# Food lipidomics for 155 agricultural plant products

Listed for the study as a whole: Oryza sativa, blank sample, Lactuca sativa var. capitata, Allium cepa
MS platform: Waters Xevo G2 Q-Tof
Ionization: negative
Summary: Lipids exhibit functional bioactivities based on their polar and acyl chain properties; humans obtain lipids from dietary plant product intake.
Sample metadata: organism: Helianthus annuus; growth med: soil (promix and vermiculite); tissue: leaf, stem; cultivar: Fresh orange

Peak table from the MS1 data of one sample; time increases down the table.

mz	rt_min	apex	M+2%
802.440	1.87	2.0e2	-
561.331	1.88	6.7e2	-
206.975	1.88	2.0e2	-
365.268	1.88	6.4e2	-
109.042	1.88	4.2e2	-
721.417	1.88	4.1e2	-
195.808	1.88	3.4e2	-
757.403	1.88	3.3e2	-
613.231	1.88	2.7e2	-
899.413	1.88	2.7e2	-
540.337	1.88	5.2e2	-
109.039	1.88	5.2e2	-
144.881	1.88	3.6e2	-
210.950	1.88	2.6e2	-
351.226	1.88	2.5e2	-
423.315	1.88	2.4e2	-
722.424	1.89	4.3e2	-
669.451	1.89	2.7e2	-
801.464	1.89	1.8e2	-
160.844	1.89	1.6e2	-
784.411	1.90	3.7e2	-
775.401	1.90	3.4e2	-
551.300	1.90	3.1e2	-
540.330	1.90	7.0e2	-
144.924	1.90	1.7e2	-
180.843	1.90	6.7e2	-
100.931	1.90	5.8e2	-
967.557	1.90	2.0e2	-
983.562	1.92	5.2e2	-
257.819	1.92	2.8e2	-
263.891	1.92	1.7e2	-
967.537	1.92	3.4e2	-
197.809	1.92	5.7e2	-
479.346	1.92	3.1e2	-
219.848	1.93	6.8e2	-
158.973	1.93	5.3e2	-
223.838	1.93	2.4e2	-
695.475	1.93	5.0e2	-
219.843	1.94	6.2e2	-
195.809	1.94	3.5e2	-
881.390	1.94	1.6e2	-
255.829	1.95	3.3e2	-
197.806	1.95	4.4e2	-
722.418	1.95	3.4e2	-
144.881	1.95	2.1e2	-
999.568	1.96	2.5e2	-
199.803	1.96	2.3e2	-
759.390	1.96	2.1e2	-
696.476	1.96	1.7e2	-
144.922	1.96	1.9e2	-
723.428	1.97	1.8e2	-
142.881	1.97	2.5e2	-
784.406	1.97	2.1e2	-
671.469	1.98	4.8e2	-
757.388	1.98	3.6e2	-
694.459	1.98	1.9e2	-
106.043	1.98	1.7e2	-
697.480	1.98	1.5e2	-
758.403	1.98	1.5e2	-
695.465	1.99	3.2e2	-
452.280	1.99	3.8e2	-
541.336	1.99	1.9e2	-
769.439	1.99	3.5e2	-
255.822	2.00	4.5e2	-
393.340	2.00	2.4e2	-
257.823	2.01	2.9e2	-
252.992	2.01	1.5e2	-
721.413	2.01	2.7e2	-
136.050	2.01	1.5e2	-
672.468	2.02	2.0e2	-
261.893	2.02	2.7e2	-
174.956	2.02	1.9e2	-
767.428	2.03	2.0e2	-
106.041	2.04	4.0e2	-
160.844	2.04	1.6e2	-
210.951	2.05	3.9e2	-
672.479	2.05	2.2e2	-
917.488	2.05	3.0e2	-
562.193	2.05	2.0e2	-
177.902	2.05	1.6e2	-
500.319	2.06	7.2e2	-
906.472	2.06	3.0e2	-
771.412	2.06	2.0e2	-
322.714	2.06	2.0e2	-
658.417	2.06	4.1e2	-
798.445	2.06	1.7e2	-
158.977	2.07	6.8e2	-
655.202	2.07	3.4e2	-
656.212	2.07	2.4e2	-
713.415	2.07	6.6e2	-
869.499	2.07	5.7e2	-
905.468	2.07	3.9e2	-
771.437	2.07	2.2e2	-
932.486	2.08	3.5e2	-
657.224	2.08	2.0e2	-
694.449	2.08	1.7e2	-
693.454	2.08	3.5e2	-
916.493	2.09	6.1e2	-
770.444	2.09	2.2e2	-
195.812	2.10	5.6e2	-
199.807	2.10	4.1e2	-
655.206	2.10	3.8e2	-
263.890	2.10	1.9e2	-
537.323	2.10	3.0e2	-
257.816	2.10	2.6e2	-
658.225	2.11	1.7e2	-
927.505	2.12	6.0e2	-
837.509	2.12	2.0e2	-
379.284	2.12	5.3e2	-
770.452	2.12	2.3e2	-
696.455	2.12	1.7e2	-
885.488	2.13	2.3e2	-
928.512	2.13	1.8e2	-
867.516	2.13	6.1e2	-
261.894	2.13	2.1e2	-
851.530	2.14	4.8e2	-
804.495	2.14	3.3e2	-
851.513	2.14	6.0e2	-
857.493	2.14	5.3e2	-
849.505	2.14	3.5e2	-
873.477	2.14	3.5e2	-
842.482	2.14	2.5e2	-
884.513	2.14	2.3e2	-
771.417	2.14	1.8e2	-
866.487	2.14	1.6e2	-
857.478	2.15	6.6e2	-
674.256	2.15	3.5e2	-
981.482	2.15	2.6e2	-
803.502	2.15	7.3e2	-
819.492	2.15	6.5e2	-
868.511	2.15	4.9e2	-
627.365	2.15	3.4e2	-
320.712	2.15	3.2e2	-
697.480	2.15	2.5e2	-
843.498	2.15	1.9e2	-
822.502	2.16	6.3e2	-
662.336	2.17	4.5e2	-
137.012	2.18	2.8e2	-
142.883	2.18	1.8e2	-
648.404	2.18	1.5e2	-
693.453	2.20	2.8e2	-
675.394	2.20	2.5e2	-
563.335	2.20	1.6e2	-
518.146	2.21	5.2e2	-
671.461	2.21	4.9e2	-
401.087	2.21	3.4e2	-
882.469	2.21	2.2e2	-
883.485	2.21	1.7e2	-
600.339	2.22	4.8e2	-
785.473	2.22	3.9e2	-
560.094	2.24	6.3e2	-
257.819	2.24	3.7e2	-
669.451	2.24	2.3e2	-
528.176	2.25	2.4e2	-
133.042	2.25	1.5e2	-
197.806	2.26	5.2e2	-
695.457	2.26	5.2e2	-
144.881	2.26	2.1e2	-
116.927	2.26	2.1e2	-
199.805	2.26	2.1e2	-
159.979	2.26	1.9e2	-
219.844	2.27	7.1e2	-
257.815	2.27	2.8e2	-
261.893	2.27	2.0e2	-
167.880	2.27	1.8e2	-
225.797	2.27	1.6e2	-
162.840	2.27	2.5e2	-
221.840	2.28	5.9e2	-
669.441	2.28	3.2e2	-
693.450	2.29	4.8e2	-
520.156	2.29	2.2e2	-
660.434	2.29	4.7e2	-
694.442	2.29	3.5e2	-
177.902	2.29	1.8e2	-
451.303	2.30	2.2e2	-
199.808	2.30	2.0e2	-
320.714	2.30	1.9e2	-
160.844	2.30	1.9e2	-
263.894	2.30	1.8e2	-
456.298	2.31	2.5e2	-
806.427	2.31	1.7e2	-
869.430	2.31	2.2e2	-
696.460	2.32	1.9e2	-
199.801	2.33	3.2e2	-
772.439	2.33	3.2e2	-
322.708	2.33	2.8e2	-
792.462	2.33	2.7e2	-
137.009	2.35	3.3e2	-
676.433	2.36	3.7e2	-
708.456	2.36	2.5e2	-
791.475	2.36	2.1e2	-
116.930	2.36	1.8e2	-
351.251	2.36	1.8e2	-
868.429	2.37	5.5e2	-
109.043	2.37	4.6e2	-
123.058	2.37	3.9e2	-
672.473	2.37	2.3e2	-
144.922	2.37	2.0e2	-
158.975	2.38	7.4e2	-
799.486	2.38	2.2e2	-
